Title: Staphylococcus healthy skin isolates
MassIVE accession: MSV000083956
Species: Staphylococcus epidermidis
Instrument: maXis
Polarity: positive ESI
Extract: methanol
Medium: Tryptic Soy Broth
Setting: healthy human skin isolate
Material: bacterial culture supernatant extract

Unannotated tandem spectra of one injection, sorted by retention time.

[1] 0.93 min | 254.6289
m/z	84.0437	86.0956	103.0413	110.0703	136.0759	148.1147	156.0777	166.0584	166.0842	169.0626	175.1263	195.1114	210.1104	213.0902	227.0836	227.1119	228.1160	229.1148	235.1495	237.1017	237.1239	253.1240
Intensity	41	11	10	44	11	12	11	18	12	21	22	23	12	12	15	100	15	11	13	15	29	19

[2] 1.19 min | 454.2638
m/z	129.1070	169.1375	180.0813	183.1118	185.0540	185.1563	205.0721	205.0998	211.1140	215.1409	216.1228	227.0948	229.1190	240.1384	244.1287	245.1377	254.1515	309.1927	436.2324	437.2379	438.1497	454.2639
Intensity	5	4	3	3	4	3	4	9	8	47	3	5	6	13	50	8	8	4	9	3	3	100

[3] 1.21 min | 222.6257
m/z	84.0416	104.0300	115.0891	130.0470	132.0847	140.0957	161.1091	167.0908	173.1292	175.0902	176.1110	184.0912	185.1563	187.0879	191.1091	201.0667	201.1284	204.0570	213.0810	214.1694	221.0923	221.1126
Intensity	52	15	20	91	12	11	10	15	100	17	22	14	21	16	21	15	50	21	27	16	17	16

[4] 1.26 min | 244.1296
m/z	88.0387	104.0497	120.0816	147.0780	147.1105	154.0733	157.0739	169.0957	175.0776	181.0945	188.1066	197.1287	199.1374	201.1220	208.1257	217.1262	226.0786	226.1490	227.1628	242.0281	242.1866	244.1283
Intensity	7	10	7	10	11	9	9	6	8	7	8	9	12	8	8	24	8	10	8	8	7	100

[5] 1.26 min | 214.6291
m/z	84.0234	84.0483	84.0798	113.0751	115.0812	130.0482	131.0513	140.0718	143.1112	147.0788	157.1173	157.1297	162.0122	166.1184	169.1091	169.1343	171.0825	185.1271	186.1089	199.0821	213.0716	213.1149
Intensity	16	16	17	9	27	100	11	17	18	11	13	12	11	13	10	15	17	28	12	14	13	42

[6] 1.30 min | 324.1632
m/z	84.0848	147.1177	152.0904	158.0628	173.1308	183.1537	191.0515	194.1149	210.0838	213.0883	228.1363	229.1536	254.1327	267.1286	271.1364	272.1294	272.1656	273.1319	288.1291	301.1570	311.1114	322.1239
Intensity	12	13	16	13	12	33	18	13	12	17	17	56	13	12	17	100	16	24	13	19	13	15

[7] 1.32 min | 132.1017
m/z	86.0684	86.0925	132.0982
Intensity	11	28	100

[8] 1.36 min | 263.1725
m/z	86.0960	110.0725	129.1033	130.0495	147.1146	157.1341	158.1390	167.0760	168.0874	185.1284	186.1349	187.1326	188.0661	195.1168	213.0883	226.1542	227.1149	244.1211	244.1648	245.0801	245.0965	251.1547
Intensity	5	6	5	17	19	100	19	4	5	75	8	5	5	4	4	10	13	4	72	4	4	4

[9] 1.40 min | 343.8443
m/z	84.0783	86.0959	110.0717	129.1019	130.0880	147.1151	173.1219	187.1415	201.1236	211.1068	212.1079	215.1395	217.1296	229.1183	229.1516	244.1344	244.1687	262.1389	266.1621	293.1255	341.1715	342.2226
Intensity	36	88	74	99	57	46	34	85	40	29	48	55	33	64	33	33	96	100	44	31	32	34

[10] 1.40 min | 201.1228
m/z	86.0652	128.1071	132.0540	155.0732	173.0938	173.1254	183.1099	201.1203
Intensity	6	10	6	12	4	25	11	100

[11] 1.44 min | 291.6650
m/z	84.0471	86.1000	118.0845	129.0677	129.1027	132.0653	136.0734	215.1382	216.1365	219.1589	221.1756	222.1138	240.1008	240.1333	245.1461	247.1564	254.1481	260.1500	272.1070	275.1527	283.1523	290.1265
Intensity	18	10	39	13	69	13	11	100	11	57	11	17	28	67	13	14	15	32	10	10	61	13

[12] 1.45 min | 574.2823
m/z	181.0568	197.0939	199.1051	203.1448	209.0471	213.0866	215.1325	227.1075	229.1173	240.0912	243.1133	244.1306	258.1116	268.0824	310.0912	316.1864	348.1708	372.1463	376.1808	485.2412	572.2607	574.2861
Intensity	15	22	12	13	13	12	14	12	24	12	29	62	15	12	12	21	13	41	12	16	15	100

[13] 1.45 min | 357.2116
m/z	110.0659	118.0868	127.0870	133.0610	134.0690	155.0869	183.1485	197.1316	199.1815	211.1100	213.1425	217.0771	224.0795	229.0989	238.1206	242.1539	244.1268	246.1865	268.1607	282.1276	355.1961	357.2122
Intensity	16	37	24	26	17	31	26	24	21	33	16	26	37	26	18	23	20	20	75	21	37	100

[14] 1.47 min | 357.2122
m/z	127.0830	130.0451	133.0586	155.0796	166.0639	166.0899	167.0045	173.0734	175.0865	178.0690	183.1125	183.1500	199.1813	211.1497	224.0789	225.0779	242.1952	244.1664	246.1482	268.1686	355.1693	357.2137
Intensity	8	8	19	33	8	7	8	9	8	10	12	16	7	7	14	11	8	13	10	20	11	100

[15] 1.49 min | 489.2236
m/z	129.1010	182.0442	183.1103	185.0942	199.0674	203.0988	217.0878	229.1194	229.1538	231.0951	244.0928	244.1300	244.1633	245.0789	245.1186	260.1573	261.0887	261.1516	263.0635	373.1642	486.2680	487.2644
Intensity	13	18	14	9	12	26	10	22	100	31	11	31	29	11	10	13	28	15	20	11	15	25

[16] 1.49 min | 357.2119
m/z	86.0942	127.0787	133.0608	155.0781	156.0847	173.0934	175.1176	178.0727	183.1528	197.1610	209.0919	211.1141	229.1156	241.1750	242.1451	244.1639	268.1676	300.1862	340.1943	342.1537	355.1964	357.2151
Intensity	25	20	64	28	14	20	16	17	28	20	14	25	14	18	24	18	24	16	14	16	23	100

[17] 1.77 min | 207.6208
m/z	84.0436	84.0831	86.0933	90.0044	102.0562	115.0782	130.0229	130.0476	131.0576	143.1183	147.0815	153.1068	157.0951	161.1104	163.0967	171.0596	171.1113	172.1217	189.0703	190.0734	199.0965	206.0597
Intensity	23	6	13	5	9	12	5	100	5	25	13	5	5	6	5	6	33	5	9	6	5	6

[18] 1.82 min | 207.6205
m/z	84.0438	84.0619	102.0448	113.0242	115.0803	130.0474	131.0410	141.1050	143.1165	147.0760	167.1173	172.1228	175.1203	185.0922	186.1768	190.0768	199.1083	206.0468	206.0941
Intensity	40	13	21	11	22	100	16	22	16	6	10	16	10	17	3	12	14	19	26

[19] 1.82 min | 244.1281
m/z	84.0819	86.0974	102.0565	115.0890	130.0482	130.0883	147.0937	155.1167	159.0714	170.0881	173.1257	174.1116	197.1710	199.0928	199.1781	201.1277	217.1319	225.1235	227.1203	229.1607	235.1082	244.1317
Intensity	9	9	12	16	16	10	10	9	10	10	12	9	8	9	8	16	11	17	8	11	10	100

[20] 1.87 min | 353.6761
m/z	104.0525	127.0869	128.0873	129.1011	130.0869	147.1111	175.0901	176.0945	177.0840	188.0764	199.0710	201.1255	203.0853	204.0895	217.0805	227.0637	233.0927	242.1825	245.0759	260.1957	261.0928	261.2005
Intensity	12	52	6	14	12	22	100	8	5	5	12	9	46	11	7	5	5	5	16	44	7	6

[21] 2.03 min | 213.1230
m/z	97.0702	115.0851	116.0730	154.0640	164.8744	167.1575	168.0791	193.1617	213.1231
Intensity	2	4	12	2	2	3	5	1	100

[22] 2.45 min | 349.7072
m/z	102.0532	120.0656	143.1177	144.1208	171.1129	171.1482	172.1156	181.0972	183.1493	199.1048	199.1405	211.1427	217.1171	218.1188	242.1405	244.1277	244.1646	268.1674	294.1793	312.1927	313.1968	318.1671
Intensity	5	10	100	8	96	11	12	5	66	17	7	37	67	7	4	5	10	9	5	65	11	19

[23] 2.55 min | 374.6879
m/z	86.0959	102.0557	104.0489	116.0710	129.1027	147.1122	167.0811	168.0854	185.0912	215.0845	217.1335	218.1361	226.1509	233.0951	234.0985	243.0791	244.1646	245.1311	245.1665	261.0918	340.1334	372.2080
Intensity	4	5	3	4	7	9	52	7	27	20	31	3	10	40	4	23	100	10	15	15	11	4

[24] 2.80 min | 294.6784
m/z	86.0961	95.0607	115.0947	116.0708	117.0702	122.0715	150.0682	183.1482	184.1459	190.1418	191.1110	207.1650	211.1463	218.1282	230.1357	233.1342	235.1546	236.1584	263.1510	264.1536	265.1536	266.0905
Intensity	4	11	1	87	5	21	5	7	2	2	1	1	2	4	2	2	45	8	100	17	3	1

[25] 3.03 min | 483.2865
m/z	86.0969	169.1370	183.1497	184.1559	185.0927	195.1094	211.1445	212.1461	215.1377	216.1415	230.1149	268.1667	294.1821	308.1958	312.1942	316.1846	317.1896	391.2352	409.2390	421.2838	474.2802	483.2802
Intensity	2	2	12	2	2	3	13	2	100	12	2	2	2	6	4	11	2	4	3	3	4	2

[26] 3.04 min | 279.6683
m/z	93.0591	110.0716	120.0813	121.0460	121.0881	129.1040	144.0755	166.0884	169.0918	169.1088	169.1318	171.1183	171.1501	198.1393	199.1283	201.1199	229.1167	250.1021	260.0912	261.0975	263.1411	266.1849
Intensity	15	12	100	11	11	15	13	76	18	11	18	12	48	12	30	28	16	11	12	14	34	23

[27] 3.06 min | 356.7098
m/z	114.0965	116.0691	120.0755	146.0644	155.1086	180.0799	180.1130	183.1170	183.1483	196.1158	206.1051	223.1185	229.1158	229.1565	230.1578	240.1469	292.1848	295.2166	337.1930	353.1826	355.1223	355.1436
Intensity	6	7	7	6	5	5	8	6	10	5	9	7	8	100	25	31	7	6	7	6	7	6

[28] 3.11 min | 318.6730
m/z	116.0698	117.0377	120.0800	136.0798	148.0573	164.0581	164.0834	166.0534	168.0779	169.0991	174.0339	178.0874	195.0683	208.0967	233.1214	233.1604	234.1608	239.1794	247.1335	261.1140	261.1585	298.1742
Intensity	100	9	22	9	15	8	12	13	9	13	10	11	8	10	40	24	8	9	9	22	34	8

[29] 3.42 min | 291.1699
m/z	120.0788	127.8654	143.9192	144.1037	145.1029	174.1056	178.0787	208.8717	226.1552	228.1114	229.0699	235.0889	236.1614	246.1259	254.0371	254.1382	273.1771	289.1734	291.1739
Intensity	30	6	6	63	17	13	17	5	9	16	14	6	9	3	11	14	15	8	100

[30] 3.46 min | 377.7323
m/z	116.0713	118.0841	169.1382	171.1101	183.1198	183.1478	195.1476	197.1026	197.1288	205.0748	217.1305	229.1180	229.1527	230.1596	263.1349	265.1623	282.1912	283.1930	290.1425	296.1883	365.2463	376.1791
Intensity	15	6	20	6	5	11	8	6	8	6	5	15	100	8	8	11	20	11	22	7	5	7

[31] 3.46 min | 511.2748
m/z	116.0703	171.1486	195.1118	199.1423	217.1312	227.1029	229.1528	239.1351	245.1127	246.1140	255.1317	283.1284	284.1285	342.1783	344.1863	368.2148	369.2263	373.1620	396.2123	397.2146	455.2630	511.2734
Intensity	44	19	6	25	8	4	9	7	100	8	7	58	13	11	4	20	4	5	51	15	8	12

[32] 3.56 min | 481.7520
m/z	116.0662	120.0805	143.1184	171.1112	199.1058	217.1319	223.1064	224.1095	227.1026	229.1536	244.1311	245.1295	268.1593	298.1790	326.1681	342.1813	359.1815	387.2283	387.2471	415.2321	471.2222	479.2574
Intensity	6	100	7	26	17	11	92	14	29	14	10	21	9	6	13	6	7	7	7	11	17	7

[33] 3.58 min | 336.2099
m/z	86.0887	120.0814	132.0791	132.1002	133.1029	147.0779	167.1154	169.1328	171.1462	172.1621	181.1287	182.1123	195.1046	199.1447	222.1071	228.1196	229.1082	244.1264	245.1284	263.1411	279.1708	296.2000
Intensity	15	95	17	100	34	22	35	17	75	20	17	20	39	45	18	16	19	25	20	25	24	18

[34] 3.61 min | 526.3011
m/z	158.0829	159.0912	171.0925	181.0995	184.1035	195.1118	215.1370	216.1298	227.1545	229.1559	230.1193	230.1570	244.1326	267.1441	312.1722	344.1793	395.2255	396.2169	413.2136	414.2198	524.2891	526.3018
Intensity	16	8	29	7	7	8	52	7	24	19	6	7	7	7	22	8	20	7	14	11	13	100

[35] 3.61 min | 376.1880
m/z	130.0652	163.1368	168.0783	174.1039	174.1248	195.1696	199.1404	209.1417	211.1387	217.1348	229.0757	229.1588	230.1560	231.1467	245.1466	259.1418	263.1281	264.1338	283.1315	331.0998	374.2344	376.1920
Intensity	32	24	38	27	84	24	22	24	27	21	20	31	22	37	48	20	67	20	23	33	27	100

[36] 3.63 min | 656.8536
m/z	104.0536	116.0694	171.1506	207.0804	208.0837	215.1383	217.1321	227.1035	229.1532	230.1127	231.1207	243.1283	244.1290	245.1184	263.1416	342.1764	360.1846	455.2733	532.2416	533.2350	553.3231	583.3091
Intensity	28	34	18	100	23	17	22	16	45	85	22	16	98	52	20	20	18	25	62	18	19	28

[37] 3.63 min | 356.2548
m/z	116.0707	146.0261	154.1516	155.1559	160.0289	164.0517	167.1532	197.1647	198.0758	205.1007	213.0427	229.1616	231.0605	235.1134	239.1615	239.1779	243.1709	251.1495	289.1334	314.1895	321.0957	356.2558
Intensity	30	15	55	15	14	12	14	12	15	14	14	18	12	13	15	19	36	12	12	17	14	100

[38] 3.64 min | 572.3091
m/z	86.0980	116.0734	171.1488	183.1467	186.1154	197.0929	200.1393	213.1625	214.1405	215.1413	229.1541	230.1122	230.1560	245.1211	294.1446	316.1519	326.2078	344.1708	360.1905	440.2502	474.7393	570.3139
Intensity	7	8	12	11	8	14	9	7	9	10	100	25	7	15	7	8	7	8	7	8	7	7

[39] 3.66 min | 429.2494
m/z	110.0725	116.0715	181.0912	185.0764	212.1484	229.1496	232.0835	244.1236	252.1080	270.0872	285.1819	296.1049	298.1808	299.1051	308.1142	316.1681	321.1462	324.0912	328.2164	342.1606	344.1595	429.2526
Intensity	26	35	25	18	28	100	17	31	16	17	22	48	39	17	20	31	22	51	16	20	19	52

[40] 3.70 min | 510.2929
m/z	116.0684	120.0822	166.0850	184.1107	197.1252	212.1041	215.1428	223.1152	229.1582	244.1394	245.1107	282.1428	283.1254	283.1510	320.0989	332.1776	335.1376	367.2302	368.2314	395.2275	396.2305	510.2895
Intensity	33	8	7	7	6	7	8	8	11	7	33	100	7	29	7	6	7	26	8	87	37	34

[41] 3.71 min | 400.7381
m/z	86.0953	116.0681	144.0783	170.0612	175.1058	200.0985	209.1001	229.1476	243.0979	247.1550	250.1161	251.1344	253.1241	266.1196	268.1302	284.1038	302.1488	312.1103	362.1763	376.1819	384.0843	399.1484
Intensity	16	100	17	26	28	14	15	33	17	20	20	22	19	20	17	19	15	15	29	18	14	15

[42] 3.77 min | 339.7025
m/z	116.0707	120.0799	148.0644	183.0956	185.1033	195.0961	196.0998	209.0178	212.1178	213.1168	216.1434	220.0832	223.0828	227.0802	229.1284	240.1100	293.1250	294.0808	296.1172	297.0305	325.1979	326.1975
Intensity	100	9	8	7	16	18	9	9	100	8	8	10	14	7	6	7	7	6	9	8	31	6

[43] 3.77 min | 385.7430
m/z	86.0940	90.0232	116.0656	120.0825	132.1028	133.1022	154.0872	170.0678	171.1465	172.1284	187.1119	199.1456	215.1430	216.1302	229.1526	245.1177	272.1605	279.1713	293.1060	298.2092	342.1852	343.1812
Intensity	22	20	64	67	92	23	21	33	28	23	21	100	28	21	26	29	24	41	24	22	42	34

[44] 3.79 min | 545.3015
m/z	116.0696	127.0858	173.1278	201.1212	215.1353	217.1331	229.1538	230.1542	233.1197	235.1460	245.1304	252.1344	286.1748	300.1916	301.1872	326.2095	383.2281	384.2294	399.2010	463.2553	464.2555	530.3038
Intensity	17	8	54	47	13	14	100	17	10	7	10	7	21	32	10	9	58	10	9	38	8	8

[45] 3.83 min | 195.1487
m/z	88.8765	91.0919	124.1193	125.1087	137.0716	154.0729	180.1199	193.1549	195.1499
Intensity	1	1	3	3	3	2	3	4	100

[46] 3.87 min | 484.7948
m/z	91.0515	109.0405	116.0726	120.0761	132.1023	159.0990	195.1277	199.1148	215.1384	229.1477	230.1611	263.1263	287.0921	296.0866	298.1591	308.2017	345.7117	390.1407	397.2330	473.2679	478.3015	483.1971
Intensity	25	37	34	26	100	26	32	24	29	73	35	28	26	27	30	36	24	34	25	24	22	26

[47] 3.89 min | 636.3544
m/z	116.0722	166.0841	171.1471	197.1308	199.1437	217.1299	218.1347	227.1068	229.1522	230.1159	230.1583	233.1271	244.1297	265.1522	292.1075	315.1740	343.1763	455.2817	473.2783	491.2527	583.3254	620.2952
Intensity	56	83	45	46	59	44	34	34	73	36	29	72	32	39	30	30	31	34	29	100	56	45

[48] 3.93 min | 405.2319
m/z	89.0310	116.0670	147.0774	195.1444	197.1316	223.1430	224.1406	226.0897	227.1000	229.1326	239.1771	243.1450	244.1273	245.1158	245.1632	324.2044	337.2177	342.2141	352.1917	370.1807	370.2170	391.2619
Intensity	11	16	12	11	10	16	11	10	14	20	12	30	100	9	10	21	12	29	18	14	17	10

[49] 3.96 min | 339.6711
m/z	101.0681	110.0582	116.0473	116.0697	132.0769	166.1227	167.1162	183.1391	211.1472	213.0617	233.1284	240.0485	257.0694	258.0574	259.0764	259.1194	282.1368	307.1454	319.0543	325.1381	326.0972	326.1385
Intensity	8	6	10	40	8	7	10	7	12	7	7	11	12	61	7	8	8	7	7	100	8	14

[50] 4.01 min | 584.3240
m/z	183.1181	183.1499	211.1419	229.1555	230.1139	231.1244	232.1344	235.1007	242.1461	244.1191	259.1159	260.0952	260.1267	263.1404	326.2058	327.2064	356.1771	357.1843	360.1937	469.2567	470.2628	584.3262
Intensity	8	31	47	17	7	45	12	7	10	10	46	9	10	10	100	18	18	7	44	33	12	22

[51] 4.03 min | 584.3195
m/z	159.0881	165.0510	183.1537	185.1648	211.1411	215.1393	230.0741	230.1327	231.1226	259.0803	259.1183	263.1396	293.0760	325.1896	326.2049	327.2065	344.1757	356.1664	360.1664	361.1855	455.2589	469.2551
Intensity	13	14	27	28	25	20	12	12	60	15	34	12	12	13	100	28	23	19	18	19	16	70

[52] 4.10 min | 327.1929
m/z	105.0574	115.0807	116.0724	166.1050	169.0822	169.1255	178.1284	184.1345	185.1346	194.9957	196.1360	229.1560	244.1278	265.1221	266.2417	269.0983	279.0757	285.2867	298.1481	302.1317	310.2153	325.1400
Intensity	16	12	100	16	12	7	8	24	18	15	17	12	52	11	16	17	12	6	25	11	27	11

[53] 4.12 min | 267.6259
m/z	84.0779	97.0938	110.0700	120.0809	137.0672	151.0877	154.0529	166.0563	167.0650	168.0683	178.1264	183.0506	185.0692	186.0776	206.1280	213.0677	223.0954	223.1465	227.1156	249.1198	250.0998	251.1485
Intensity	14	23	43	27	16	17	24	40	41	20	28	25	100	10	22	35	20	18	15	32	22	17

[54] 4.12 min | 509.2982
m/z	116.0700	156.1013	183.1476	211.1454	215.1420	229.0753	229.1553	245.1109	269.0939	273.1316	281.1484	282.1466	355.1696	358.2077	366.2350	375.1221	380.1346	381.1883	394.2347	395.2331	472.2510	507.0057
Intensity	33	10	16	14	14	11	33	14	10	19	100	11	12	10	24	10	10	10	72	23	10	11

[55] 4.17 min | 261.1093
m/z	125.0751	184.0704	185.1567	213.9946	214.1090	225.1446	233.1593	261.1091
Intensity	17	12	15	16	14	19	9	100

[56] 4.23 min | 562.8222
m/z	118.0874	166.0878	171.1414	183.1492	215.1379	217.1286	221.0908	226.1179	227.0926	229.1119	229.1491	230.1183	244.1328	245.1311	256.1564	326.1527	344.1821	425.2176	449.2422	455.2587	472.2467	561.3154
Intensity	52	19	29	30	26	37	34	58	28	31	33	86	17	22	19	21	100	18	17	19	26	19

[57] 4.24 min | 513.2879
m/z	116.0689	120.0827	121.0830	148.0588	171.1483	195.1150	211.1187	215.1382	217.1246	229.1520	230.1593	239.1071	239.1468	244.1273	245.1131	270.0879	282.1521	360.1999	431.1642	484.2846	511.2538	511.3125
Intensity	24	12	14	12	38	17	12	23	16	30	12	12	12	12	100	17	21	17	15	14	21	15

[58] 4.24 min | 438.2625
m/z	111.0514	115.0693	116.0710	130.0573	186.1149	187.1013	197.0416	207.1107	210.1122	211.1217	213.0981	214.0504	223.1479	226.1278	229.1585	323.1951	324.1612	331.0721	334.0550	342.2325	415.2289	420.2269
Intensity	27	18	100	19	15	19	19	16	30	25	15	16	19	17	20	33	17	17	17	18	18	24

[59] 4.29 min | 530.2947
m/z	116.0695	147.0681	155.0823	193.0731	194.0733	204.0852	215.1401	221.0854	229.1550	242.1482	243.1423	260.1037	273.1456	275.0729	286.1307	300.1349	308.1399	328.0938	336.1077	473.2484	494.2081	528.2748
Intensity	10	14	18	11	12	10	31	10	100	13	10	13	13	12	15	11	13	10	11	12	10	13

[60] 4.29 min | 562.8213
m/z	106.0565	116.0629	118.0879	171.1559	181.0972	193.0978	199.1017	199.1467	217.1339	221.0892	229.1568	230.1108	241.1620	276.1722	326.1645	342.1468	342.1692	344.1668	345.1800	469.2469	472.2479	561.2744
Intensity	19	19	36	37	21	37	20	34	34	32	52	100	19	20	22	20	24	36	47	20	20	25

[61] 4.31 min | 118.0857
m/z	101.0102	118.0866
Intensity	7	100

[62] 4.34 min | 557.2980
m/z	120.0663	120.0801	200.0742	205.1120	211.1322	212.1405	215.1348	217.0701	217.1268	245.1107	246.1170	263.1386	272.1295	282.1822	286.1459	360.2000	361.1569	408.2888	417.2602	510.2697	555.2839	555.3327
Intensity	34	26	34	31	26	26	37	31	54	100	37	51	29	29	30	74	38	26	34	34	33	34

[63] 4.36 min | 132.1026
m/z	86.0586	86.0966	105.0687	115.0149	132.0998
Intensity	12	21	11	9	100
